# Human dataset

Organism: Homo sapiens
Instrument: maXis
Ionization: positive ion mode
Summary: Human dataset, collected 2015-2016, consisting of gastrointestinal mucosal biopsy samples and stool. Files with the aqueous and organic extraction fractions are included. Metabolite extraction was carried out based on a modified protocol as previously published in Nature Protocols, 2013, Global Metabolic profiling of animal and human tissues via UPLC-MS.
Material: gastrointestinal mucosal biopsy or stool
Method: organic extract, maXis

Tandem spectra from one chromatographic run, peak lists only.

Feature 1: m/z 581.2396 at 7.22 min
147.1333 11
175.1098 9
184.0703 15
193.1203 10
215.1412 11
219.1731 12
231.0709 10
239.0480 9
260.1642 9
346.1744 18
347.1808 9
393.0858 87
393.1476 9
394.0935 17
501.3727 23
525.1799 32
526.1818 13
581.2410 100

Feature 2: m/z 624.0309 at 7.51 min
393.9689 4
413.9751 2
455.9847 3
475.9913 4
477.9878 6
540.0047 13
558.0148 4
622.0283 100
624.0303 2

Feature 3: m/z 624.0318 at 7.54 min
393.9683 3
413.9751 2
455.9867 3
475.9922 3
477.9873 5
540.0043 11
558.0152 4
622.0282 100
624.0313 2

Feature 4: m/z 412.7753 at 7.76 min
163.0150 24
165.0245 9
166.0612 14
189.0384 8
198.9716 14
242.1189 10
280.1372 11
314.0219 9
319.1916 57
320.1967 22
323.1971 11
331.2127 9
337.2041 100
338.2066 23
339.2173 36
340.2182 13
355.2108 10
357.2297 12

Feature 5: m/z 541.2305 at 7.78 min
118.0870 11
133.0670 14
135.0647 12
155.0132 11
211.8297 12
212.9798 17
219.1770 12
291.2246 14
300.2901 11
303.1940 13
337.1995 14
341.3022 23
387.4238 11
506.3596 21
507.3566 16
508.3803 12
539.2131 11
541.2299 100

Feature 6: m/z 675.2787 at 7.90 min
141.0977 9
177.1025 9
184.0715 100
185.0739 13
192.0733 9
193.0553 9
220.1080 9
319.1931 16
331.0815 10
337.2045 19
339.2182 9
358.2179 10
377.2949 9
446.2365 10
459.2802 9
488.3662 9
605.9039 10
675.2770 98

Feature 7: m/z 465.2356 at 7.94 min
99.9978 9
111.0832 12
140.0677 13
148.0861 10
151.0812 11
215.0328 9
220.9374 9
224.9114 13
233.0170 11
256.9158 9
285.1714 9
286.1721 9
312.3213 9
397.6752 10
409.1721 18
409.3462 10
410.2556 10
465.2352 100

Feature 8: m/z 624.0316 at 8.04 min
393.9705 3
413.9748 3
415.9709 2
455.9854 4
475.9916 4
477.9872 6
540.0049 14
541.0054 2
558.0143 5
622.0283 100
624.0312 3

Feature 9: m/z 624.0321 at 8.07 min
393.9686 3
415.9713 2
455.9835 3
475.9914 3
477.9872 5
540.0040 13
558.0142 4
622.0284 100
624.0316 2

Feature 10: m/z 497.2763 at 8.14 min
120.0783 8
169.0038 9
169.0219 10
184.0695 15
195.1026 9
238.1425 8
243.0107 8
253.0569 8
311.2036 8
319.1967 9
357.1165 8
372.2157 7
399.1988 8
420.7782 9
441.2089 15
442.2141 10
474.2375 8
497.2787 100

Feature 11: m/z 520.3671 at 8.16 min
98.9815 23
155.0067 34
165.1584 12
184.0706 33
252.2605 12
257.0279 11
260.1091 13
307.1043 16
313.2516 14
348.3572 100
349.3588 26
363.1635 29
364.1668 12
365.3676 13
366.3703 58
367.3703 13
447.2782 12
520.3698 33

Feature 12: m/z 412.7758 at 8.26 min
98.9795 11
124.9991 16
127.0107 11
152.9806 12
163.0143 42
180.9572 13
189.1917 11
213.9905 11
224.0982 13
301.1398 13
319.1933 77
320.1919 11
321.2072 27
323.2237 25
337.2043 100
338.2096 46
339.2161 24
359.2428 21

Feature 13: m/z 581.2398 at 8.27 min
106.0670 15
115.0376 15
119.0914 15
166.0860 19
204.1132 15
249.8284 17
301.1427 19
313.1140 21
321.2000 15
337.0210 26
338.0218 19
395.1146 17
413.0588 17
469.1127 28
479.3337 16
525.1795 100
526.1794 19
581.2448 22

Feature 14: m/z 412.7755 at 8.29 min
124.9987 22
163.0146 39
166.0603 20
180.9562 16
181.0239 20
184.0720 15
319.1917 67
321.2017 26
325.2410 11
337.2044 100
338.2061 47
339.2181 39
341.2346 15
347.2202 14
355.2144 11
356.2155 14
357.2283 15
359.2466 14

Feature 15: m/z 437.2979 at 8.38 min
107.0827 5
112.9985 55
125.0016 5
146.9550 5
149.1317 6
155.8149 5
163.0163 5
169.0231 100
184.0718 8
184.1012 5
199.0244 6
273.1304 6
278.1267 5
281.1849 6
317.1979 10
375.1906 7
376.3080 6
405.2911 6

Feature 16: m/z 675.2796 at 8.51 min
53.9403 4
168.0670 3
180.0660 3
184.0717 57
289.0984 5
295.1525 3
313.2782 5
323.1045 3
339.2256 3
341.2128 3
367.3155 3
383.2295 4
409.1763 6
410.1709 5
471.1211 5
506.3490 4
595.4931 4
675.2790 100

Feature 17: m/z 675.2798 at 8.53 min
178.0259 2
182.0668 2
183.0281 2
184.0716 16
289.0916 3
347.1759 3
351.2498 4
407.1587 3
408.3254 3
409.1693 11
410.1859 5
456.7704 3
471.1346 4
472.1284 3
506.3487 3
600.2465 2
673.2617 3
675.2798 100

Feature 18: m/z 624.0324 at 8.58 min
393.9699 3
413.9747 3
415.9706 2
455.9861 3
475.9911 2
477.9877 4
540.0053 14
558.0168 4
622.0287 100
624.0322 3

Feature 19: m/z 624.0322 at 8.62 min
393.9704 3
455.9862 3
475.9907 3
477.9873 5
540.0045 13
558.0142 5
622.0287 100
624.0309 2

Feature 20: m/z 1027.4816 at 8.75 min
141.8614 6
184.0722 15
279.0115 5
342.9996 5
447.2040 5
465.2465 5
520.6559 5
525.2334 100
526.2355 37
527.2437 9
544.2158 5
592.3201 5
603.5293 6
625.5115 5
626.5125 6
808.5828 6
809.5964 7
971.0269 5

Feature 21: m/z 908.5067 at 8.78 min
104.1074 15
146.9794 10
182.2061 10
184.0739 49
283.0182 21
300.9922 13
303.9861 19
305.9790 100
306.9799 29
502.3239 24
504.3409 15
506.3531 10
564.5366 10
602.3909 11
603.5309 19
680.4045 10
808.5834 11
908.5054 34

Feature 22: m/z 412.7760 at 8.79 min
163.0123 42
180.9552 20
181.0231 16
184.0706 27
189.1260 11
255.1981 11
258.1119 12
311.0177 12
319.1934 50
321.2051 14
322.2066 12
323.2249 23
337.2024 100
338.2069 15
339.2187 30
341.2361 15
342.2306 11
355.2123 42

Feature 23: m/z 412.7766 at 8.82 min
112.0133 12
124.9974 18
136.9959 15
163.0126 41
180.9526 13
181.0255 26
267.1280 13
318.1535 14
319.1926 100
320.1955 28
321.2055 25
323.2260 53
337.2040 100
338.2085 36
339.2222 21
341.2310 16
355.2184 17
359.2430 14

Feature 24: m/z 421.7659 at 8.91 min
124.9998 37
163.0152 100
166.0613 53
167.0100 28
169.0278 23
169.9896 25
170.9933 54
184.0721 45
185.0067 33
186.9807 27
190.9987 28
195.0665 22
201.0176 22
213.0441 24
225.0387 39
239.0573 27
337.1680 30
343.1927 43

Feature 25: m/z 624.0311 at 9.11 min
393.9684 3
455.9865 2
475.9911 3
477.9876 4
540.0041 11
558.0150 3
622.0287 100
624.0323 2

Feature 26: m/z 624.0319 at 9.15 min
331.9526 2
393.9685 4
455.9854 2
475.9923 3
477.9875 5
540.0045 11
541.0061 2
558.0145 5
622.0280 100
624.0312 3

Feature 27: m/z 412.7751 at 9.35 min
121.0650 12
132.0258 13
136.9269 21
162.9453 14
163.0146 32
183.1357 13
184.0668 15
199.2551 12
319.1924 62
321.2008 12
323.0580 11
323.1838 11
337.2026 100
338.2043 22
339.2283 14
341.2409 20
360.2525 13
393.1259 11

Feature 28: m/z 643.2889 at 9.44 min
129.1005 6
142.0272 7
149.0966 6
166.0862 7
184.0719 22
193.1190 6
194.0317 8
231.9474 6
303.1147 8
332.0808 6
340.1747 6
347.1909 6
518.3230 6
567.5071 6
590.2903 6
623.3069 8
641.2627 6
643.2919 100

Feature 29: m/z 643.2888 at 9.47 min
123.1186 11
131.0820 8
133.0855 10
135.0833 8
168.0697 9
173.0827 8
184.0717 20
188.0344 9
201.1198 8
212.1367 8
260.0799 8
274.0897 14
276.0942 8
350.3426 12
377.2396 8
401.2869 9
424.2720 9
643.2920 100

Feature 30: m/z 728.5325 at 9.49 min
135.1097 8
147.1101 7
184.0676 26
263.2299 7
292.2938 7
294.3008 15
307.2903 11
308.2896 9
337.2616 100
338.2637 35
339.2750 49
390.2622 12
392.2787 12
393.2776 7
507.3471 10
587.5186 12
589.5441 8
591.5069 10

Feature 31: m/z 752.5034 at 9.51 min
119.0743 8
147.1028 8
155.1684 9
184.0602 100
185.0623 15
203.1666 10
269.2043 10
294.2914 8
307.2759 14
330.2546 13
361.2468 57
362.2515 17
392.2643 14
393.2737 13
577.4781 11
613.5094 25
614.5090 11
749.5306 9

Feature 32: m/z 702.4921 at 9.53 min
184.0596 100
239.2209 9
257.1657 10
279.2463 22
299.2784 9
313.2484 26
339.2635 77
339.3340 9
340.2663 14
341.2777 14
364.2339 15
385.0378 9
438.2681 9
485.2584 9
561.4780 11
563.4919 39
643.2446 23
644.2422 17

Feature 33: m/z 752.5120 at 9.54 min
97.0591 13
107.0798 10
129.0463 10
131.0791 10
184.0616 100
185.0638 16
186.0665 10
203.1675 18
294.2975 13
307.2768 16
361.2505 75
362.2547 23
392.2690 39
506.3282 16
577.4815 19
578.4862 12
611.5055 11
613.5206 21

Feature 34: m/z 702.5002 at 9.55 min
135.1073 8
184.0612 100
221.1111 7
221.1377 8
266.2649 16
279.2502 10
313.2540 8
314.2624 12
339.2304 7
339.2664 86
358.2427 7
364.2396 20
369.1581 7
518.0307 7
543.4111 8
563.5105 16
563.5795 7
643.2462 8

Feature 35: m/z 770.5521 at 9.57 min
123.1130 6
124.9995 10
135.1140 5
146.9797 11
184.0690 100
185.0715 5
194.9972 21
199.1419 5
332.2894 5
341.2959 7
342.2978 8
577.4971 5
587.4803 5
627.5176 13
629.5367 25
630.5370 10
631.5467 6
770.5438 9

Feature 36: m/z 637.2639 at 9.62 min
133.0914 5
147.1067 14
184.0589 12
239.0302 9
264.2489 6
282.2645 6
295.0866 6
337.0015 57
393.0601 44
394.0642 13
469.0833 15
525.1460 60
526.1544 12
527.1591 8
581.2064 100
582.2081 42
583.2092 12
637.2629 37

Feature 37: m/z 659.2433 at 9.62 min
168.0492 3
184.0669 3
184.8745 3
204.0729 6
271.9677 4
278.9913 3
321.1122 3
341.2804 4
364.2522 3
391.1323 4
449.1284 3
451.2921 3
501.2072 3
527.1440 3
583.2023 6
584.2411 3
639.2695 3
659.2444 100

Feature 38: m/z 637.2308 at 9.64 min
147.0991 10
189.1396 2
239.0180 6
295.0739 2
336.9832 38
337.9868 5
393.0397 39
394.0416 8
469.0618 9
525.1185 37
526.1208 11
527.1223 3
581.1750 100
582.1770 31
583.1797 6
637.2298 36

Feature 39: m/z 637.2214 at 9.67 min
147.0966 9
239.0137 6
295.0685 2
336.9784 39
337.9810 4
393.0327 45
394.0353 7
469.0529 9
470.0550 2
525.1085 46
526.1111 10
527.1116 2
581.1647 100
582.1664 32
583.1678 5
637.2188 30

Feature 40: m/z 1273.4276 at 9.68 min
525.1071 3
581.1635 30
582.1658 9
637.2186 100
638.2206 35
639.2227 7

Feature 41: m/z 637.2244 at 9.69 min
147.0972 10
239.0145 6
295.0691 3
336.9792 43
337.9817 5
393.0342 48
394.0370 8
469.0546 10
470.0576 2
525.1102 46
526.1124 11
527.1140 2
581.1664 100
582.1682 35
583.1700 5
637.2205 32

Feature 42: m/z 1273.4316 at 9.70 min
525.1102 3
581.1650 37
582.1677 12
637.2204 100
638.2224 35
639.2250 6

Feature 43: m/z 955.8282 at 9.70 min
336.9769 4
393.0323 8
525.1093 12
526.1123 2
581.1646 72
582.1675 19
583.1710 5
637.2197 100
638.2220 33
639.2256 8

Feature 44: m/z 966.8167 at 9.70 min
336.9760 7
393.0332 5
394.0355 2
469.0586 2
525.1072 12
526.1144 3
581.1638 77
582.1687 23
583.1718 6
637.2190 100
638.2214 37
639.2246 11
640.2249 5
659.1971 98
660.2006 41
661.2043 9
677.2025 4

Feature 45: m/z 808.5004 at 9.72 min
146.9669 23
184.0542 100
185.0567 5
465.1903 2
603.4750 7
604.4786 4
625.4532 15
626.4572 4
749.4316 12
750.4347 6
751.4335 3
808.5010 21

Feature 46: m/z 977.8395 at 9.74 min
184.0548 22
184.9919 9
337.1222 9
341.1131 10
343.1986 14
348.0832 9
367.2300 10
505.3128 10
506.3037 17
604.5441 11
637.2456 26
645.9597 11
657.5087 10
659.2175 100
660.2163 39
661.2224 20
726.7747 12
808.4942 20

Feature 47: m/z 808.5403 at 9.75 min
124.9940 2
137.1234 3
146.9739 77
147.9771 3
184.0635 100
185.0665 6
465.2131 3
502.3032 4
603.5026 18
604.5041 10
605.5104 3
625.4838 47
626.4861 22
627.4896 6
749.4709 43
750.4730 19
751.4764 5
808.5399 63

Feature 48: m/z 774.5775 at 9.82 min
109.1022 4
121.0977 3
124.9947 3
146.9774 5
184.0679 100
185.0704 11
186.0741 4
194.9964 13
274.0861 6
339.2828 5
340.2829 4
387.2774 6
591.5153 6
630.5350 5
633.5645 4
634.5598 4
731.4691 3
774.5814 3

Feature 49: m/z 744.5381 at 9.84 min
146.9757 5
151.1465 3
173.1234 3
175.1488 3
184.0683 100
185.0724 4
265.2478 3
310.3005 3
337.2626 3
339.2884 3
341.2957 3
537.4941 3
602.4997 3
603.5199 34
604.5223 17
605.5275 8
606.5430 3
682.4678 4

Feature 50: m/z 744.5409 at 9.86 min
135.1153 3
146.9780 4
184.0680 100
185.0703 5
263.2276 4
264.2329 4
306.3080 3
308.2827 3
339.2823 3
341.2950 5
537.5021 4
603.5171 31
604.5225 19
605.5326 12
682.4669 4
683.4754 4
727.8131 3
741.5493 6

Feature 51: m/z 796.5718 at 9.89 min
95.0824 2
146.9775 12
184.0685 100
185.0704 6
203.1744 3
625.5040 5
626.5029 3
655.5490 17
656.5583 4
749.4943 3
750.5059 2
786.5883 3
787.5730 2
787.6112 2

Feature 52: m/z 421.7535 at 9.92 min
124.9971 100
140.9937 43
152.9955 49
163.0125 99
164.9909 52
165.0156 46
170.9917 90
174.9855 83
181.0211 57
184.0689 85
185.0072 64
189.0012 42
190.9961 54
193.0217 41
199.0205 47
227.0316 39
246.9458 45
334.1619 100

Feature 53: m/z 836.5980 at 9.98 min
135.1104 6
146.9786 12
184.0689 100
185.0727 10
204.0790 5
341.2982 5
367.3210 5
504.3243 5
649.5014 6
651.5120 13
653.5247 7
653.6079 6
654.5422 6
655.5510 15
775.5125 7
833.5565 5
834.5837 10
836.5917 10

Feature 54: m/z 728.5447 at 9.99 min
109.1005 5
121.0945 6
135.1139 7
184.0691 16
294.3083 10
306.2743 6
307.2928 11
308.2938 5
312.3219 5
337.2670 100
338.2703 29
339.2818 34
340.2882 10
390.2668 5
392.2841 17
466.3138 7
587.5257 6
589.5450 6

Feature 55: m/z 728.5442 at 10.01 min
95.0846 6
121.0987 6
133.0993 6
146.9805 7
184.0703 17
233.2259 7
263.2294 9
292.2966 6
307.2931 14
308.2932 9
337.2657 100
338.2706 17
339.2804 27
340.2874 10
392.2853 19
393.2893 11
506.3499 6
588.5404 8

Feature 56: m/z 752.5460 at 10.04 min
121.0994 9
146.9791 7
175.1443 7
184.0694 100
185.0755 18
186.0745 8
203.1762 14
307.2891 12
361.2660 62
362.2687 17
392.2846 24
502.3173 8
506.3496 8
577.5072 18
578.5077 14
611.5274 7
613.5424 21
614.5475 8

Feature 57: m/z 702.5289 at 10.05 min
95.0858 12
162.0635 7
184.0685 100
185.0811 10
219.1707 8
265.2485 12
279.2622 8
308.2956 8
313.2671 13
339.2822 60
340.2833 10
364.2539 12
420.3035 8
561.5176 8
563.5256 16
564.5807 8
659.2747 10
661.2848 6

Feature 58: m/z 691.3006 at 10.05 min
111.1131 10
165.1577 12
184.0675 39
232.1316 12
247.1553 10
262.1349 12
313.1170 12
327.9774 12
328.3014 10
339.0158 12
351.1899 11
477.9694 10
506.3503 12
539.9938 12
614.2762 11
635.2472 11
689.3126 15
691.2989 100

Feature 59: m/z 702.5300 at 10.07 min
107.0876 10
124.1179 11
135.1143 8
184.0697 100
185.0702 28
219.1659 8
247.2318 8
265.2448 8
266.2758 15
279.2675 11
311.2571 8
313.2658 9
339.2831 52
340.2856 12
364.2526 20
563.5289 13
659.2682 13
660.2767 8

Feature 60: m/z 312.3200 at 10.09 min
102.0872 11
107.0568 6
124.1069 7
131.0847 8
141.9542 6
142.0253 7
149.0194 6
174.9867 10
207.0575 6
213.0989 5
219.9047 6
244.1057 8
268.2856 7
269.2012 7
271.1605 8
273.1488 6
284.2818 6
312.3201 100

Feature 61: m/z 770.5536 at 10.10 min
105.0650 4
107.0815 3
125.0004 6
146.9798 11
173.0176 3
184.0698 100
185.0723 7
194.9999 10
267.2642 3
341.2964 6
362.2690 4
587.4906 7
627.5324 11
629.5390 20
630.5404 7
631.5471 4
633.5695 7
711.4974 5

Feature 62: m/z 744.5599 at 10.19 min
109.0969 4
124.9980 3
146.9792 9
184.0699 100
185.0753 6
263.2315 3
265.2469 3
310.3005 4
341.3006 4
537.5183 8
538.5179 3
603.5250 25
604.5262 14
605.5395 10
682.4745 4
683.4849 22
684.4848 8
742.5579 10

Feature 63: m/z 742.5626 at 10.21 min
146.9800 30
184.0712 100
263.2336 6
267.2631 7
279.2660 5
282.2768 5
306.2739 6
341.2994 6
537.5289 7
603.5270 51
604.5325 17
605.5432 7
681.4739 21
682.4799 13
683.4909 23
684.4921 8
740.5510 19
742.5681 19

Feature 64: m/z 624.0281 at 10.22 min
393.9665 4
413.9713 2
455.9820 2
475.9892 3
477.9847 5
540.0017 12
558.0114 5
622.0249 100
624.0275 3

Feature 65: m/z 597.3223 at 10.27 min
164.0865 13
184.0664 10
221.0555 10
227.1255 14
285.1266 11
310.1165 9
326.7725 10
340.1953 9
350.9813 9
361.1404 10
398.2722 11
427.2884 9
482.2420 10
519.0531 10
535.7602 11
558.0041 11
595.3533 16
597.3210 100

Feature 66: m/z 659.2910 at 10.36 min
126.0510 2
166.0275 3
167.9901 2
173.9783 2
179.0672 2
184.0656 3
186.0669 3
197.0415 2
204.0774 2
267.1487 2
308.1328 2
354.0647 2
367.1507 2
550.4517 2
583.2727 2
639.3182 3
644.2627 2
659.2911 100

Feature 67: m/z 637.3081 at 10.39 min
123.0750 11
147.1092 21
165.0229 62
184.0632 22
239.0735 21
241.0492 28
243.1259 11
264.2573 18
297.1083 14
345.3761 12
353.1677 100
354.1737 45
393.0640 13
525.1901 22
526.1903 20
581.2505 93
582.2503 33
637.3077 75

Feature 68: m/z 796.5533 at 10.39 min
124.9938 3
146.9729 12
184.0635 100
185.0654 9
267.2546 2
341.2813 3
389.2746 2
603.5015 2
613.4828 3
614.4789 2
625.4890 4
655.5298 21
656.5328 8
657.5399 2
749.4764 4
786.5617 4
794.5651 2

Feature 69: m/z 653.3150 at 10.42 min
161.0343 10
165.0246 12
184.0662 8
215.1637 7
227.0727 7
241.0518 11
279.8009 8
281.1195 14
311.1281 6
353.1747 20
367.1922 12
447.1524 8
496.7340 7
581.2615 10
597.2626 18
637.3160 12
638.3231 7
653.3146 100

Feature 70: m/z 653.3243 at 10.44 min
145.8286 4
184.0684 12
214.0457 4
241.0591 6
264.2665 4
281.1184 10
311.1359 6
337.1927 8
353.1846 7
367.2016 11
368.1989 4
447.1591 11
597.2614 17
598.2740 7
598.3792 4
628.3973 4
637.3178 5
653.3254 100

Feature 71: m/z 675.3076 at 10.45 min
138.0523 4
150.1010 4
184.0679 10
227.0806 4
293.0723 5
305.2701 5
341.2952 4
367.1950 6
368.1947 5
389.1812 4
404.1331 4
407.1867 4
504.3905 4
581.2182 4
619.2402 6
643.2772 4
657.0695 4
675.3076 100

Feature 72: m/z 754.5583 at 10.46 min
146.9791 10
147.1127 6
184.0701 100
203.1764 8
294.3052 7
307.2921 11
330.2735 6
339.2846 8
361.2661 59
362.2698 16
363.2831 9
392.2843 12
393.2825 7
573.4716 7
611.5218 7
613.5448 9
614.5477 9
697.4658 6

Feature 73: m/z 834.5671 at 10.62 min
124.9967 3
138.0488 4
146.9754 30
184.0657 100
204.0771 3
207.9883 4
629.5249 7
630.5281 4
649.4910 6
650.5038 3
651.5110 15
652.5150 6
653.5193 5
773.4828 4
775.4970 14
776.5009 6
832.5561 7
834.5688 17

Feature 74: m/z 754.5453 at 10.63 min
107.0830 7
133.0968 7
146.9755 8
157.0994 6
184.0660 100
203.1723 13
294.3007 12
295.3023 6
307.2878 9
361.2599 49
362.2664 22
363.2788 29
364.2780 6
392.2771 22
611.5096 6
613.5336 15
614.5354 6
697.4421 7
